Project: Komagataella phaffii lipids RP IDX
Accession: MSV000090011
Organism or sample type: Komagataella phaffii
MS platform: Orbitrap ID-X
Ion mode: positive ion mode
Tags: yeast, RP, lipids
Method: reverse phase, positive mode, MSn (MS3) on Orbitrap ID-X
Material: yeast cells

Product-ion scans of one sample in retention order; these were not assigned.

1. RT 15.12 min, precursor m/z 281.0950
pic 73.061 / 18
pic 225.071 / 3
pic 249.067 / 15
pic 265.000 / 100
pic 266.991 / 20

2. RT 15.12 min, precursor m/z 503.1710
pic 73.000 / 33
pic 91.124 / 3
pic 147.098 / 30
pic 148.969 / 58
pic 221.046 / 22
pic 264.991 / 2
pic 281.060 / 100
pic 281.706 / 2
pic 299.003 / 33
pic 324.967 / 3
pic 327.017 / 33
pic 341.023 / 14
pic 344.937 / 15
pic 415.060 / 14

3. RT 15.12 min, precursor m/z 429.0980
pic 73.015 / 100
pic 91.100 / 6
pic 146.814 / 3
pic 147.128 / 24
pic 149.116 / 49
pic 207.024 / 7
pic 225.126 / 9
pic 227.043 / 3
pic 324.962 / 34
pic 341.044 / 92
pic 341.698 / 4
pic 358.402 / 4
pic 358.946 / 19

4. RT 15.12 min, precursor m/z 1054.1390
pic 147.003 / 27
pic 148.110 / 5
pic 149.002 / 58
pic 150.004 / 12
pic 221.053 / 37
pic 222.014 / 12
pic 225.057 / 15
pic 281.092 / 24
pic 299.024 / 6
pic 327.821 / 6
pic 401.043 / 46
pic 401.954 / 17
pic 460.858 / 29
pic 461.903 / 20
pic 535.045 / 36
pic 535.931 / 31
pic 595.022 / 13
pic 596.027 / 18
pic 654.839 / 9
pic 655.873 / 17
pic 668.984 / 29
pic 669.973 / 31
pic 714.847 / 21
pic 715.904 / 22
pic 788.936 / 47
pic 789.970 / 100
pic 790.412 / 9
pic 790.933 / 9

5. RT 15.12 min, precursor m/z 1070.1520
pic 147.055 / 27
pic 149.001 / 50
pic 150.014 / 11
pic 220.982 / 31
pic 222.097 / 7
pic 224.915 / 9
pic 280.934 / 13
pic 324.788 / 7
pic 326.916 / 10
pic 400.940 / 30
pic 401.899 / 11
pic 460.932 / 31
pic 461.976 / 17
pic 534.924 / 40
pic 535.976 / 30
pic 594.882 / 13
pic 595.872 / 9
pic 596.192 / 12
pic 654.928 / 10
pic 655.882 / 20
pic 668.961 / 23
pic 669.973 / 22
pic 714.919 / 13
pic 715.899 / 22
pic 772.826 / 6
pic 773.911 / 10
pic 788.892 / 41
pic 789.933 / 100

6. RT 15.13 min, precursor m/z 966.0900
pic 146.954 / 8
pic 148.971 / 35
pic 285.112 / 6
pic 328.293 / 5
pic 344.944 / 7
pic 400.992 / 22
pic 401.835 / 8
pic 402.146 / 16
pic 419.876 / 5
pic 460.980 / 12
pic 461.903 / 25
pic 534.953 / 12
pic 535.960 / 21
pic 595.067 / 10
pic 595.809 / 5
pic 654.963 / 4
pic 656.004 / 25
pic 668.941 / 9
pic 670.022 / 12
pic 714.790 / 6
pic 715.923 / 8
pic 728.928 / 4
pic 744.017 / 4
pic 772.772 / 4
pic 788.923 / 45
pic 789.289 / 4
pic 789.918 / 100
pic 791.018 / 13

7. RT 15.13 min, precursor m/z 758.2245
pic 149.045 / 20
pic 167.055 / 7
pic 221.085 / 19
pic 225.043 / 14
pic 239.095 / 20
pic 281.052 / 38
pic 285.010 / 4
pic 295.103 / 5
pic 299.062 / 100
pic 341.018 / 20
pic 344.977 / 6
pic 355.070 / 40
pic 359.029 / 49
pic 415.037 / 47
pic 429.089 / 33
pic 475.004 / 4
pic 503.108 / 17

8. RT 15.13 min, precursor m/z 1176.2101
pic 149.045 / 38
pic 167.055 / 56
pic 221.084 / 26
pic 225.043 / 22
pic 239.095 / 64
pic 299.062 / 29
pic 359.028 / 25
pic 418.995 / 41
pic 419.995 / 19
pic 460.951 / 21
pic 475.003 / 24
pic 534.970 / 32
pic 535.970 / 26
pic 594.937 / 20
pic 595.938 / 20
pic 608.989 / 16
pic 609.989 / 18
pic 668.956 / 34
pic 669.956 / 44
pic 729.922 / 14
pic 742.973 / 23
pic 743.975 / 39
pic 788.889 / 48
pic 789.889 / 100
pic 802.941 / 27
pic 803.941 / 55
pic 876.959 / 23
pic 877.960 / 67

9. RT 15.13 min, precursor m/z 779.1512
pic 362.961 / 34
pic 371.874 / 30
pic 428.961 / 31
pic 430.803 / 21
pic 432.174 / 18
pic 446.758 / 35
pic 447.093 / 17
pic 490.701 / 16
pic 506.804 / 38
pic 556.943 / 17
pic 566.902 / 16
pic 567.261 / 21
pic 574.720 / 21
pic 575.021 / 19
pic 596.388 / 37
pic 642.780 / 100
pic 643.137 / 19
pic 657.430 / 37
pic 710.777 / 54
pic 711.142 / 45
pic 712.186 / 20
pic 719.015 / 16
pic 725.815 / 23
pic 737.485 / 32
pic 744.664 / 25
pic 760.580 / 20
pic 761.456 / 30
pic 761.846 / 26

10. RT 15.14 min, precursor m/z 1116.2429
pic 355.039 / 4
pic 534.970 / 3
pic 608.984 / 3
pic 668.957 / 4
pic 683.055 / 5
pic 728.940 / 3
pic 743.036 / 4
pic 757.064 / 4
pic 771.214 / 3
pic 802.951 / 5
pic 817.050 / 15
pic 831.082 / 10
pic 891.085 / 20
pic 905.117 / 45
pic 906.143 / 4
pic 919.176 / 7
pic 979.154 / 27
pic 980.045 / 2
pic 993.170 / 100
pic 994.203 / 8
pic 1009.091 / 20
pic 1009.488 / 5
pic 1010.154 / 3
pic 1067.154 / 21
pic 1081.232 / 71
pic 1082.348 / 5
pic 1083.219 / 3
pic 1099.188 / 8

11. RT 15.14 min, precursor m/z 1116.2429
pic 149.045 / 10
pic 167.055 / 55
pic 225.043 / 28
pic 239.095 / 100
pic 285.010 / 12
pic 299.062 / 46
pic 344.976 / 10
pic 355.070 / 35
pic 356.071 / 10
pic 359.029 / 34
pic 415.037 / 12
pic 418.996 / 27
pic 460.952 / 15
pic 475.004 / 17
pic 478.963 / 12
pic 534.971 / 31
pic 552.982 / 8
pic 594.938 / 39
pic 608.989 / 24
pic 612.949 / 10
pic 654.904 / 12
pic 668.957 / 28
pic 683.010 / 7
pic 714.872 / 10
pic 728.924 / 57
pic 742.976 / 30
pic 802.941 / 18
pic 816.995 / 17

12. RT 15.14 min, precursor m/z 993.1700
pic 147.039 / 79
pic 149.078 / 87
pic 207.096 / 18
pic 221.146 / 90
pic 224.908 / 13
pic 225.272 / 12
pic 239.074 / 11
pic 267.004 / 11
pic 281.085 / 52
pic 299.370 / 9
pic 325.047 / 22
pic 326.983 / 22
pic 340.988 / 13
pic 344.968 / 7
pic 400.987 / 74
pic 461.059 / 62
pic 474.919 / 8
pic 535.027 / 78
pic 594.868 / 100
pic 595.317 / 19
pic 609.016 / 9
pic 613.007 / 8
pic 640.812 / 28
pic 654.851 / 82
pic 655.464 / 24
pic 668.983 / 33
pic 728.943 / 84
pic 729.308 / 15

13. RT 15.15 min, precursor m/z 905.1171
pic 147.056 / 33
pic 148.957 / 40
pic 221.043 / 29
pic 225.275 / 12
pic 239.092 / 8
pic 280.744 / 15
pic 281.135 / 32
pic 283.120 / 6
pic 284.762 / 5
pic 286.328 / 6
pic 299.034 / 9
pic 325.094 / 17
pic 326.941 / 13
pic 340.999 / 5
pic 344.982 / 12
pic 400.930 / 9
pic 418.756 / 6
pic 460.915 / 56
pic 534.689 / 23
pic 535.010 / 47
pic 535.757 / 7
pic 536.351 / 11
pic 594.999 / 88
pic 654.820 / 32
pic 655.238 / 7
pic 668.756 / 6
pic 728.890 / 100
pic 743.022 / 11

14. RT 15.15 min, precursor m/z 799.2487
pic 264.722 / 11
pic 473.343 / 15
pic 516.354 / 12
pic 527.126 / 24
pic 542.470 / 16
pic 594.244 / 14
pic 594.689 / 18
pic 595.060 / 20
pic 617.802 / 13
pic 630.424 / 11
pic 659.567 / 11
pic 662.015 / 15
pic 662.884 / 100
pic 663.635 / 21
pic 690.545 / 14
pic 699.110 / 20
pic 712.394 / 16
pic 719.358 / 13
pic 719.678 / 11
pic 725.924 / 13
pic 730.895 / 37
pic 731.442 / 29
pic 763.850 / 11
pic 765.004 / 17
pic 775.125 / 18
pic 776.633 / 36
pic 782.633 / 14
pic 782.934 / 25

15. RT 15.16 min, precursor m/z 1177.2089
pic 965.092 / 2
pic 966.073 / 3
pic 967.102 / 22
pic 1053.239 / 4
pic 1054.201 / 13
pic 1055.149 / 100
pic 1056.091 / 5
pic 1069.166 / 4
pic 1070.147 / 9
pic 1071.146 / 77
pic 1142.157 / 2
pic 1143.182 / 34
pic 1161.179 / 2

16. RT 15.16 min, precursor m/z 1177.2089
pic 149.045 / 19
pic 167.055 / 76
pic 225.043 / 20
pic 239.095 / 87
pic 299.061 / 42
pic 359.028 / 25
pic 418.995 / 45
pic 420.994 / 22
pic 460.951 / 25
pic 534.971 / 33
pic 535.971 / 23
pic 536.968 / 29
pic 608.990 / 19
pic 610.988 / 23
pic 668.955 / 25
pic 669.955 / 21
pic 670.954 / 47
pic 730.920 / 19
pic 742.973 / 21
pic 743.971 / 18
pic 744.973 / 43
pic 788.890 / 30
pic 789.889 / 38
pic 790.886 / 100
pic 803.941 / 27
pic 804.939 / 74
pic 877.958 / 27
pic 878.957 / 68

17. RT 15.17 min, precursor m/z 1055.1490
pic 147.052 / 46
pic 149.003 / 90
pic 206.955 / 10
pic 221.058 / 41
pic 222.132 / 20
pic 225.023 / 17
pic 280.906 / 18
pic 327.109 / 11
pic 400.984 / 43
pic 401.906 / 15
pic 460.826 / 17
pic 461.859 / 18
pic 462.962 / 29
pic 535.005 / 33
pic 535.969 / 24
pic 536.916 / 18
pic 537.278 / 13
pic 595.003 / 17
pic 596.873 / 16
pic 656.858 / 22
pic 668.981 / 18
pic 669.909 / 23
pic 671.174 / 22
pic 714.988 / 24
pic 715.748 / 11
pic 789.050 / 22
pic 789.933 / 61
pic 790.922 / 100

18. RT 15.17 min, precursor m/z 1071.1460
pic 146.971 / 25
pic 147.925 / 9
pic 148.891 / 40
pic 207.004 / 11
pic 220.940 / 19
pic 341.187 / 21
pic 400.849 / 24
pic 401.161 / 12
pic 401.936 / 14
pic 461.043 / 9
pic 461.908 / 28
pic 462.825 / 7
pic 534.870 / 7
pic 535.527 / 9
pic 535.991 / 20
pic 536.985 / 19
pic 594.944 / 17
pic 640.827 / 7
pic 654.845 / 7
pic 668.955 / 27
pic 670.183 / 10
pic 670.891 / 23
pic 715.706 / 8
pic 716.900 / 32
pic 788.901 / 24
pic 789.881 / 26
pic 790.873 / 100
pic 791.574 / 8

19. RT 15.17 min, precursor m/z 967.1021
pic 149.004 / 33
pic 149.973 / 22
pic 222.985 / 6
pic 266.946 / 7
pic 281.180 / 17
pic 346.004 / 7
pic 401.286 / 7
pic 419.028 / 6
pic 461.865 / 10
pic 462.859 / 23
pic 535.119 / 6
pic 535.924 / 17
pic 536.929 / 23
pic 537.629 / 6
pic 538.196 / 7
pic 654.005 / 11
pic 654.874 / 7
pic 657.156 / 21
pic 669.066 / 6
pic 669.882 / 12
pic 671.044 / 7
pic 714.991 / 14
pic 744.119 / 8
pic 788.943 / 33
pic 789.848 / 31
pic 790.202 / 7
pic 790.869 / 100
pic 791.955 / 16

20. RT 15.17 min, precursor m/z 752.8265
pic 227.108 / 22
pic 253.297 / 26
pic 405.490 / 11
pic 412.889 / 15
pic 453.472 / 26
pic 481.036 / 30
pic 531.835 / 15
pic 537.413 / 13
pic 548.645 / 14
pic 549.039 / 48
pic 616.786 / 100
pic 617.152 / 27
pic 617.861 / 27
pic 684.275 / 18
pic 685.132 / 20
pic 690.169 / 12
pic 706.710 / 35
pic 707.542 / 20
pic 708.703 / 34
pic 711.820 / 16
pic 718.357 / 15
pic 720.734 / 24
pic 726.143 / 17
pic 734.729 / 13
pic 735.236 / 26
pic 735.659 / 24
pic 736.407 / 13
pic 744.288 / 12

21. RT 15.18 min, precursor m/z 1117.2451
pic 685.015 / 3
pic 745.003 / 3
pic 759.015 / 3
pic 805.034 / 3
pic 818.063 / 5
pic 819.065 / 11
pic 833.128 / 7
pic 893.063 / 14
pic 905.113 / 6
pic 906.138 / 12
pic 907.121 / 49
pic 921.187 / 7
pic 980.099 / 3
pic 981.133 / 21
pic 993.202 / 5
pic 994.203 / 17
pic 995.172 / 100
pic 996.225 / 5
pic 1009.048 / 2
pic 1010.312 / 4
pic 1011.143 / 34
pic 1011.702 / 3
pic 1069.143 / 16
pic 1082.547 / 4
pic 1083.240 / 69
pic 1084.208 / 3
pic 1085.212 / 3
pic 1101.176 / 6

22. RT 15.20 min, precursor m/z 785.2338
pic 97.029 / 14
pic 118.866 / 19
pic 184.073 / 100
pic 202.955 / 25
pic 218.888 / 28
pic 246.978 / 26
pic 281.728 / 30

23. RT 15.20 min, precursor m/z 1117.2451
pic 149.045 / 35
pic 167.055 / 72
pic 221.084 / 49
pic 225.043 / 44
pic 239.095 / 100
pic 240.095 / 23
pic 285.010 / 16
pic 299.061 / 55
pic 355.070 / 41
pic 359.028 / 26
pic 418.995 / 19
pic 534.969 / 21
pic 535.970 / 18
pic 536.968 / 25
pic 594.937 / 20
pic 595.936 / 24
pic 596.935 / 34
pic 608.988 / 19
pic 610.987 / 27
pic 656.900 / 19
pic 670.953 / 27
pic 728.922 / 29
pic 729.921 / 35
pic 730.920 / 84
pic 742.971 / 20
pic 743.973 / 20
pic 744.971 / 55
pic 818.989 / 33

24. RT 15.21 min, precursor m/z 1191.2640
pic 847.156 / 3
pic 893.026 / 3
pic 906.131 / 2
pic 907.079 / 6
pic 979.111 / 2
pic 980.152 / 4
pic 981.125 / 18
pic 995.134 / 9
pic 1067.076 / 4
pic 1068.224 / 14
pic 1069.178 / 100
pic 1070.251 / 6
pic 1084.096 / 5
pic 1085.104 / 28
pic 1157.257 / 4

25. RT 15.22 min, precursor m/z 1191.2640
pic 167.055 / 64
pic 225.043 / 29
pic 239.095 / 100
pic 240.095 / 21
pic 285.009 / 14
pic 299.062 / 55
pic 355.070 / 42
pic 356.071 / 21
pic 359.029 / 39
pic 360.029 / 12
pic 415.037 / 15
pic 418.996 / 24
pic 419.996 / 12
pic 475.003 / 13
pic 534.970 / 19
pic 535.971 / 12
pic 536.968 / 16
pic 594.937 / 14
pic 595.937 / 13
pic 608.989 / 13
pic 668.957 / 17
pic 669.957 / 16
pic 670.955 / 35
pic 730.922 / 29
pic 744.974 / 13
pic 802.943 / 12
pic 804.940 / 33
pic 818.991 / 12

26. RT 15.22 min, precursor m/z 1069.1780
pic 147.033 / 44
pic 149.039 / 93
pic 150.136 / 19
pic 206.996 / 25
pic 221.022 / 100
pic 222.084 / 48
pic 224.966 / 28
pic 281.029 / 21
pic 326.818 / 21
pic 327.901 / 18
pic 400.937 / 33
pic 401.304 / 20
pic 401.926 / 28
pic 402.917 / 22
pic 461.028 / 25
pic 534.985 / 36
pic 535.971 / 22
pic 536.988 / 31
pic 594.916 / 50
pic 595.884 / 14
pic 597.046 / 21
pic 668.993 / 13
pic 670.900 / 40
pic 714.891 / 14
pic 715.813 / 22
pic 716.830 / 61
pic 730.043 / 15
pic 730.940 / 47

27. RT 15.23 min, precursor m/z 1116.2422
pic 610.073 / 2
pic 684.038 / 2
pic 744.032 / 3
pic 817.025 / 3
pic 818.050 / 10
pic 831.111 / 3
pic 832.121 / 10
pic 892.048 / 5
pic 905.118 / 12
pic 906.128 / 46
pic 907.157 / 3
pic 919.143 / 3
pic 920.163 / 12
pic 980.133 / 8
pic 993.216 / 15
pic 994.166 / 100
pic 995.217 / 7
pic 1009.255 / 7
pic 1010.175 / 58
pic 1011.160 / 6
pic 1068.136 / 4
pic 1082.231 / 37
pic 1083.253 / 2
pic 1100.134 / 3

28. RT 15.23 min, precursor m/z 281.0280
pic 73.055 / 22
pic 248.988 / 17
pic 265.027 / 100
pic 265.752 / 3
pic 266.966 / 20

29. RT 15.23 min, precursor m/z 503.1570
pic 73.061 / 28
pic 147.017 / 30
pic 149.002 / 50
pic 221.043 / 23
pic 239.178 / 4
pic 281.035 / 100
pic 298.895 / 25
pic 324.883 / 5
pic 326.931 / 32
pic 341.003 / 15
pic 345.000 / 17
pic 359.095 / 4
pic 398.945 / 3
pic 415.086 / 7

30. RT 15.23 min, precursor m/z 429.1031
pic 72.990 / 93
pic 147.095 / 24
pic 148.992 / 39
pic 206.995 / 4
pic 225.047 / 7
pic 325.031 / 32
pic 341.026 / 100
pic 341.764 / 2
pic 359.035 / 24

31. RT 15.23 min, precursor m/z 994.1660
pic 147.041 / 38
pic 149.098 / 100
pic 150.093 / 12
pic 206.939 / 13
pic 221.080 / 67
pic 222.053 / 18
pic 225.088 / 33
pic 239.118 / 14
pic 281.027 / 30
pic 285.089 / 10
pic 327.016 / 12
pic 340.917 / 16
pic 344.743 / 8
pic 345.191 / 11
pic 400.883 / 45
pic 401.923 / 33
pic 461.032 / 61
pic 461.856 / 29
pic 534.927 / 46
pic 535.944 / 16
pic 594.959 / 28
pic 595.895 / 47
pic 654.944 / 30
pic 656.078 / 23
pic 669.080 / 20
pic 669.952 / 27
pic 728.889 / 30
pic 729.989 / 64

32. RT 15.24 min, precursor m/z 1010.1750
pic 147.123 / 32
pic 149.052 / 100
pic 150.041 / 13
pic 206.928 / 11
pic 221.130 / 48
pic 221.944 / 21
pic 225.064 / 25
pic 268.921 / 12
pic 281.081 / 27
pic 282.084 / 27
pic 284.910 / 11
pic 326.889 / 19
pic 401.006 / 44
pic 401.794 / 18
pic 460.812 / 16
pic 461.141 / 28
pic 462.010 / 14
pic 475.860 / 11
pic 534.971 / 28
pic 535.899 / 23
pic 594.839 / 50
pic 595.916 / 15
pic 654.914 / 16
pic 656.071 / 12
pic 670.036 / 14
pic 714.064 / 10
pic 728.975 / 40
pic 729.995 / 54

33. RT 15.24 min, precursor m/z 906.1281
pic 147.017 / 64
pic 149.034 / 92
pic 206.936 / 20
pic 221.093 / 97
pic 281.102 / 47
pic 298.956 / 15
pic 324.923 / 13
pic 325.386 / 17
pic 326.994 / 27
pic 340.987 / 31
pic 345.098 / 25
pic 401.069 / 20
pic 401.654 / 14
pic 459.355 / 12
pic 460.998 / 56
pic 461.869 / 60
pic 535.020 / 51
pic 535.773 / 32
pic 536.263 / 13
pic 594.991 / 100
pic 595.850 / 97
pic 655.072 / 38
pic 655.807 / 46
pic 656.785 / 16
pic 673.474 / 15
pic 713.895 / 28
pic 728.893 / 28
pic 729.899 / 79

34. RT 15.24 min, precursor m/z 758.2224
pic 91.057 / 2
pic 149.045 / 10
pic 167.055 / 15
pic 221.084 / 10
pic 225.043 / 13
pic 239.095 / 22
pic 281.051 / 17
pic 285.010 / 4
pic 295.103 / 4
pic 299.062 / 100
pic 341.018 / 9
pic 344.977 / 6
pic 355.070 / 30
pic 359.029 / 50
pic 415.037 / 37
pic 429.089 / 28
pic 475.003 / 3
pic 503.107 / 14

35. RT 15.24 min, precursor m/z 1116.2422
pic 149.045 / 43
pic 167.055 / 63
pic 221.084 / 47
pic 225.043 / 44
pic 239.095 / 100
pic 240.096 / 19
pic 299.062 / 51
pic 300.062 / 21
pic 355.070 / 28
pic 359.028 / 30
pic 418.995 / 31
pic 460.951 / 25
pic 461.953 / 19
pic 475.004 / 16
pic 534.970 / 32
pic 535.969 / 28
pic 594.937 / 35
pic 595.938 / 37
pic 608.989 / 29
pic 609.988 / 30
pic 655.902 / 18
pic 669.956 / 28
pic 728.922 / 54
pic 729.922 / 100
pic 742.974 / 36
pic 743.974 / 68
pic 816.993 / 17
pic 817.993 / 33

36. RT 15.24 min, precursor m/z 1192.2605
pic 847.087 / 3
pic 893.055 / 3
pic 906.938 / 3
pic 907.248 / 3
pic 979.122 / 3
pic 980.189 / 5
pic 981.128 / 23
pic 995.139 / 7
pic 1067.209 / 5
pic 1068.231 / 16
pic 1069.179 / 100
pic 1070.207 / 6
pic 1084.176 / 3
pic 1085.138 / 27
pic 1157.224 / 5

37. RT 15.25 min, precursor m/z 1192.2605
pic 167.055 / 51
pic 225.043 / 25
pic 239.095 / 100
pic 240.095 / 18
pic 285.009 / 15
pic 299.061 / 46
pic 300.062 / 14
pic 355.070 / 49
pic 356.070 / 21
pic 357.068 / 13
pic 359.029 / 33
pic 415.036 / 15
pic 418.994 / 20
pic 419.995 / 14
pic 534.971 / 16
pic 535.970 / 13
pic 536.967 / 16
pic 594.936 / 14
pic 595.937 / 13
pic 596.936 / 13
pic 668.955 / 16
pic 669.955 / 19
pic 670.954 / 25
pic 728.920 / 12
pic 730.920 / 22
pic 803.938 / 14
pic 804.939 / 34
pic 818.990 / 13

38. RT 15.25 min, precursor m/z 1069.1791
pic 146.985 / 58
pic 148.024 / 17
pic 149.077 / 100
pic 207.016 / 25
pic 221.128 / 90
pic 222.005 / 42
pic 223.010 / 17
pic 224.909 / 17
pic 281.015 / 29
pic 326.883 / 18
pic 340.979 / 21
pic 400.985 / 62
pic 460.937 / 38
pic 534.980 / 39
pic 535.984 / 27
pic 537.041 / 28
pic 594.877 / 26
pic 596.983 / 24
pic 655.941 / 23
pic 668.982 / 15
pic 670.015 / 25
pic 670.921 / 19
pic 714.920 / 15
pic 715.881 / 19
pic 717.073 / 29
pic 728.939 / 16
pic 730.939 / 42
pic 805.027 / 16

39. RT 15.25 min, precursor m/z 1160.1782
pic 818.008 / 2
pic 878.038 / 3
pic 951.002 / 3
pic 952.006 / 9
pic 965.020 / 3
pic 966.093 / 13
pic 1039.096 / 8
pic 1040.034 / 65
pic 1040.496 / 4
pic 1041.146 / 5
pic 1054.131 / 3
pic 1127.203 / 5
pic 1128.135 / 100
pic 1129.033 / 4
pic 1129.360 / 2

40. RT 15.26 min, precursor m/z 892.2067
pic 280.974 / 54
pic 324.898 / 15
pic 326.969 / 58
pic 341.010 / 54
pic 355.057 / 100
pic 401.071 / 29
pic 415.024 / 100
pic 416.005 / 9
pic 429.074 / 73
pic 460.963 / 20
pic 474.935 / 52
pic 489.104 / 60
pic 503.174 / 28
pic 548.973 / 28
pic 562.987 / 53
pic 563.434 / 9
pic 609.107 / 10
pic 637.110 / 91
pic 637.741 / 8
pic 682.984 / 18
pic 697.121 / 34
pic 771.037 / 29
pic 771.491 / 25
pic 785.055 / 22
pic 859.194 / 94
pic 875.161 / 20
pic 875.493 / 35
pic 876.235 / 7

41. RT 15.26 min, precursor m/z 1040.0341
pic 146.996 / 33
pic 148.960 / 64
pic 221.093 / 15
pic 283.014 / 7
pic 327.360 / 6
pic 360.052 / 6
pic 400.860 / 11
pic 401.760 / 13
pic 460.916 / 100
pic 462.044 / 38
pic 533.037 / 9
pic 535.122 / 26
pic 535.959 / 20
pic 538.062 / 11
pic 595.032 / 42
pic 595.937 / 14
pic 656.210 / 8
pic 669.894 / 17
pic 712.742 / 6
pic 713.929 / 11
pic 729.071 / 7
pic 729.864 / 30
pic 774.786 / 28
pic 775.507 / 7
pic 775.935 / 64
pic 788.968 / 42
pic 789.860 / 26
pic 846.869 / 8

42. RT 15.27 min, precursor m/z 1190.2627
pic 892.035 / 3
pic 906.089 / 6
pic 979.150 / 5
pic 980.104 / 18
pic 994.208 / 4
pic 1067.207 / 14
pic 1068.172 / 100
pic 1069.222 / 6
pic 1083.134 / 2
pic 1084.153 / 21
pic 1156.272 / 7

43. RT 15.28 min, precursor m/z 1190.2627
pic 167.055 / 48
pic 225.042 / 31
pic 239.094 / 100
pic 240.095 / 19
pic 285.009 / 11
pic 299.061 / 37
pic 300.061 / 14
pic 355.069 / 47
pic 356.070 / 19
pic 359.028 / 32
pic 360.028 / 11
pic 415.036 / 11
pic 418.995 / 26
pic 460.952 / 14
pic 475.002 / 15
pic 534.969 / 18
pic 535.971 / 11
pic 594.936 / 15
pic 595.936 / 13
pic 608.987 / 12
pic 609.987 / 12
pic 668.954 / 21
pic 669.954 / 30
pic 728.922 / 17
pic 729.921 / 19
pic 743.970 / 11
pic 802.939 / 16
pic 803.939 / 27

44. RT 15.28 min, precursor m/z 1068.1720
pic 147.019 / 59
pic 149.050 / 89
pic 150.076 / 13
pic 206.953 / 12
pic 221.097 / 100
pic 222.113 / 19
pic 225.055 / 22
pic 238.960 / 14
pic 280.955 / 21
pic 326.925 / 23
pic 327.821 / 13
pic 341.011 / 17
pic 401.035 / 39
pic 401.863 / 39
pic 460.910 / 41
pic 462.073 / 28
pic 535.066 / 34
pic 535.921 / 57
pic 594.899 / 37
pic 596.061 / 29
pic 655.950 / 14
pic 668.826 / 34
pic 669.953 / 58
pic 714.887 / 23
pic 715.571 / 12
pic 715.905 / 61
pic 728.970 / 47
pic 729.942 / 27

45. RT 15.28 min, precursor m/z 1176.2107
pic 832.127 / 3
pic 965.032 / 4
pic 966.050 / 18
pic 980.047 / 3
pic 1053.143 / 12
pic 1054.163 / 100
pic 1055.182 / 8
pic 1069.084 / 10
pic 1070.135 / 82
pic 1071.201 / 5
pic 1128.196 / 3
pic 1142.235 / 14
pic 1160.151 / 7

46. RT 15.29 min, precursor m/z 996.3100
pic 324.878 / 7
pic 326.890 / 8
pic 340.953 / 12
pic 354.970 / 9
pic 415.320 / 5
pic 429.104 / 11
pic 445.246 / 6
pic 461.027 / 10
pic 474.934 / 13
pic 502.892 / 9
pic 548.817 / 8
pic 549.136 / 9
pic 563.057 / 14
pic 593.159 / 7
pic 623.196 / 8
pic 637.115 / 27
pic 637.468 / 10
pic 650.993 / 14
pic 711.068 / 23
pic 725.264 / 100
pic 741.231 / 39
pic 785.055 / 10
pic 799.226 / 29
pic 815.224 / 10
pic 860.428 / 7
pic 873.183 / 19
pic 889.209 / 13
pic 979.716 / 8

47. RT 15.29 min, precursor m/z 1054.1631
pic 147.130 / 43
pic 148.967 / 48
pic 150.062 / 12
pic 207.798 / 14
pic 221.251 / 19
pic 222.066 / 12
pic 225.129 / 16
pic 325.055 / 11
pic 327.002 / 22
pic 340.917 / 9
pic 400.900 / 56
pic 460.948 / 58
pic 461.948 / 48
pic 534.875 / 43
pic 535.785 / 21
pic 580.853 / 10
pic 669.089 / 46
pic 670.001 / 35
pic 670.348 / 10
pic 715.824 / 51
pic 729.986 / 21
pic 773.866 / 16
pic 774.835 / 10
pic 788.799 / 36
pic 789.111 / 24
pic 789.891 / 100
pic 790.918 / 19
pic 804.054 / 11

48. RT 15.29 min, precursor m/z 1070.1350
pic 149.055 / 43
pic 207.020 / 10
pic 221.008 / 28
pic 266.812 / 9
pic 281.279 / 7
pic 285.157 / 20
pic 286.009 / 13
pic 298.958 / 10
pic 327.165 / 11
pic 358.785 / 8
pic 400.936 / 36
pic 402.005 / 17
pic 427.877 / 10
pic 460.867 / 46
pic 461.873 / 27
pic 534.751 / 16
pic 535.121 / 12
pic 594.194 / 9
pic 594.989 / 13
pic 641.971 / 12
pic 654.729 / 8
pic 655.075 / 23
pic 669.049 / 12
pic 715.133 / 33
pic 715.996 / 49
pic 788.879 / 9
pic 789.895 / 100
pic 791.140 / 12

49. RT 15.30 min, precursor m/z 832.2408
pic 248.948 / 6
pic 266.946 / 38
pic 281.029 / 25
pic 341.060 / 12
pic 353.040 / 13
pic 354.101 / 10
pic 355.065 / 100
pic 355.819 / 11
pic 369.070 / 12
pic 415.137 / 6
pic 415.913 / 6
pic 429.122 / 24
pic 431.000 / 5
pic 475.021 / 7
pic 489.096 / 7
pic 501.180 / 7
pic 503.142 / 24
pic 575.107 / 23
pic 576.077 / 14
pic 577.141 / 45
pic 651.107 / 10
pic 725.259 / 16
pic 787.755 / 6
pic 799.174 / 55
pic 799.793 / 8
pic 814.416 / 7
pic 815.434 / 82
pic 819.882 / 8

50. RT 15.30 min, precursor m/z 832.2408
pic 89.059 / 13
pic 101.122 / 13
pic 105.874 / 11
pic 107.016 / 13
pic 120.023 / 17
pic 167.055 / 21
pic 199.189 / 24
pic 239.095 / 48
pic 297.731 / 20
pic 299.061 / 72
pic 355.070 / 100
pic 387.825 / 20
pic 473.571 / 25
pic 512.606 / 26
pic 520.703 / 23
pic 604.317 / 24
pic 802.720 / 30

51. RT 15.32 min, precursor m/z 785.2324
pic 456.295 / 4
pic 469.304 / 4
pic 483.501 / 11
pic 511.473 / 14
pic 525.594 / 6
pic 577.776 / 5
pic 647.500 / 12
pic 647.811 / 9
pic 648.496 / 57
pic 648.813 / 4
pic 649.513 / 72
pic 649.949 / 15
pic 678.496 / 5
pic 700.771 / 6
pic 715.530 / 5
pic 716.600 / 68
pic 717.565 / 100
pic 725.888 / 6
pic 726.338 / 4
pic 727.209 / 6
pic 739.638 / 5
pic 749.801 / 19
pic 750.449 / 5
pic 764.144 / 7
pic 766.744 / 6
pic 767.590 / 18
pic 768.499 / 7
pic 776.445 / 4
